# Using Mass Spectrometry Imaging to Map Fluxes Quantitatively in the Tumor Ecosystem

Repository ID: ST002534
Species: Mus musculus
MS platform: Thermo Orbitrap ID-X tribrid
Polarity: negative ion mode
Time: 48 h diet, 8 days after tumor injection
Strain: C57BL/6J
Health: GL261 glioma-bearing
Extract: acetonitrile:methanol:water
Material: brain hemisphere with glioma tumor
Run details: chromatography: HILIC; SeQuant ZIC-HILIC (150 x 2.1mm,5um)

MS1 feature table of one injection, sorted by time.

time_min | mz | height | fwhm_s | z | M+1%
11.47 | 173.104 | 8.7e3 | 12 | - | -
11.47 | 234.920 | 8.3e3 | 94 | - | -
11.47 | 76.969 | 7.8e3 | 16 | - | -
11.47 | 87.009 | 5.2e3 | 16 | - | -
11.47 | 594.794 | 3.4e3 | 137 | - | -
11.47 | 87.003 | 2.8e3 | 71 | - | -
11.47 | 726.797 | 2.7e3 | 20 | - | -
11.47 | 97.041 | 2.2e3 | 31 | - | -
11.47 | 116.959 | 1.7e3 | 29 | - | -
11.50 | 105.936 | 9.9e3 | 33 | - | -
11.50 | 90.971 | 5.2e3 | 22 | - | -
11.50 | 107.934 | 4.4e3 | 57 | - | -
11.53 | 93.019 | 5.9e3 | 39 | - | -
11.53 | 227.202 | 1.7e3 | 184 | - | -
11.53 | 115.076 | 1.4e3 | 76 | - | -
11.57 | 133.014 | 8.2e3 | 22 | - | -
11.57 | 92.025 | 4.6e3 | 51 | - | -
11.57 | 142.051 | 2.3e3 | 28 | - | -
11.57 | 160.949 | 1.9e3 | 26 | - | -
11.57 | 173.009 | 1.8e3 | 69 | - | -
11.57 | 102.020 | 1.6e3 | 30 | - | -
11.60 | 117.929 | 9.0e3 | 8 | - | -
11.60 | 99.926 | 8.7e3 | 8 | - | -
11.60 | 166.054 | 7.0e3 | 22 | - | -
11.60 | 96.977 | 6.1e3 | 20 | - | -
11.60 | 195.906 | 5.7e3 | 8 | - | -
11.60 | 173.496 | 5.1e3 | 32 | - | -
11.60 | 91.040 | 3.7e3 | 16 | - | -
11.60 | 114.934 | 3.4e3 | 16 | - | -
11.60 | 103.043 | 3.1e3 | 18 | - | -
11.60 | 156.952 | 2.9e3 | 12 | - | -
11.60 | 124.040 | 2.6e3 | 37 | - | -
11.60 | 94.983 | 2.5e3 | 16 | - | -
11.60 | 174.964 | 2.3e3 | 12 | - | -
11.60 | 156.953 | 1.9e3 | 10 | - | -
11.60 | 174.967 | 1.3e3 | 22 | - | -
11.63 | 128.035 | 1.4e4 | 55 | - | -
11.63 | 134.047 | 5.4e3 | 71 | - | -
11.63 | 230.914 | 5.2e3 | 94 | - | -
11.63 | 116.035 | 2.2e3 | 16 | - | -
11.63 | 770.758 | 2.0e3 | 33 | - | -
11.63 | 116.072 | 1.8e3 | 20 | - | -
11.63 | 80.963 | 1.6e3 | 26 | - | -
11.67 | 548.867 | 2.2e4 | 216 | - | -
11.67 | 330.911 | 1.2e4 | 184 | - | -
11.67 | 350.914 | 8.5e3 | 16 | - | -
11.67 | 572.812 | 7.3e3 | 75 | - | -
11.67 | 94.990 | 7.1e3 | 24 | - | -
11.67 | 76.969 | 5.5e3 | 12 | - | -
11.67 | 388.868 | 2.6e3 | 171 | - | -
11.67 | 127.897 | 2.1e3 | 53 | - | -
11.70 | 608.883 | 4.5e3 | 73 | - | -
11.70 | 560.839 | 3.4e3 | 96 | - | -
11.70 | 760.901 | 2.7e3 | 73 | - | -
11.70 | 218.921 | 2.1e3 | 39 | - | -
11.73 | 116.927 | 6.3e3 | 8 | - | -
11.73 | 96.977 | 6.0e3 | 26 | - | -
11.73 | 195.906 | 4.2e3 | 8 | - | -
11.73 | 172.958 | 3.4e3 | 16 | - | -
11.73 | 806.830 | 1.6e3 | 71 | - | -
11.76 | 95.980 | 8.7e3 | 8 | - | -
11.76 | 91.040 | 4.3e3 | 12 | - | -
11.76 | 94.001 | 2.0e3 | 37 | - | -
11.80 | 191.020 | 2.5e4 | 59 | - | -
11.80 | 100.986 | 8.0e3 | 26 | - | -
11.80 | 157.949 | 5.6e3 | 24 | - | -
11.80 | 157.123 | 5.2e3 | 35 | - | -
11.80 | 74.025 | 2.9e3 | 51 | - | -
11.80 | 87.004 | 2.7e3 | 73 | - | -
11.80 | 235.954 | 2.5e3 | 43 | - | -
11.80 | 82.030 | 2.0e3 | 71 | - | -
11.80 | 101.061 | 1.8e3 | 59 | - | -
11.80 | 648.820 | 1.7e3 | 28 | - | -
11.80 | 654.883 | 1.4e3 | 65 | - | -
11.83 | 133.014 | 8.8e3 | 22 | - | -
11.83 | 134.047 | 4.5e3 | 22 | - | -
11.83 | 125.900 | 4.1e3 | 88 | - | -
11.83 | 724.831 | 4.1e3 | 75 | - | -
11.83 | 121.029 | 3.4e3 | 31 | - | -
11.83 | 746.812 | 2.5e3 | 116 | - | -
11.83 | 116.035 | 2.3e3 | 18 | - | -
11.83 | 118.918 | 1.4e3 | 18 | - | -
11.83 | 146.025 | 1.4e3 | 37 | - | -
11.86 | 107.934 | 4.4e3 | 73 | - | -
11.86 | 174.951 | 3.6e3 | 20 | - | -
11.86 | 200.953 | 2.8e3 | 116 | - | -
11.86 | 93.009 | 2.6e3 | 86 | - | -
11.89 | 88.040 | 8.2e3 | 79 | - | -
11.89 | 93.019 | 5.4e3 | 12 | - | -
11.89 | 88.988 | 2.9e3 | 26 | - | -
11.89 | 96.960 | 2.4e3 | 14 | - | -
11.89 | 111.020 | 2.2e3 | 53 | - | -
11.93 | 130.051 | 2.0e3 | 88 | - | -
11.96 | 116.928 | 3.1e4 | 6 | - | -
11.96 | 75.962 | 4.2e3 | 41 | - | -
11.96 | 117.929 | 4.0e3 | 8 | - | -
11.96 | 116.072 | 2.0e3 | 10 | - | -
11.99 | 172.958 | 3.7e3 | 20 | - | -
11.99 | 80.965 | 2.3e3 | 10 | - | -
11.99 | 584.937 | 2.1e3 | 122 | - | -
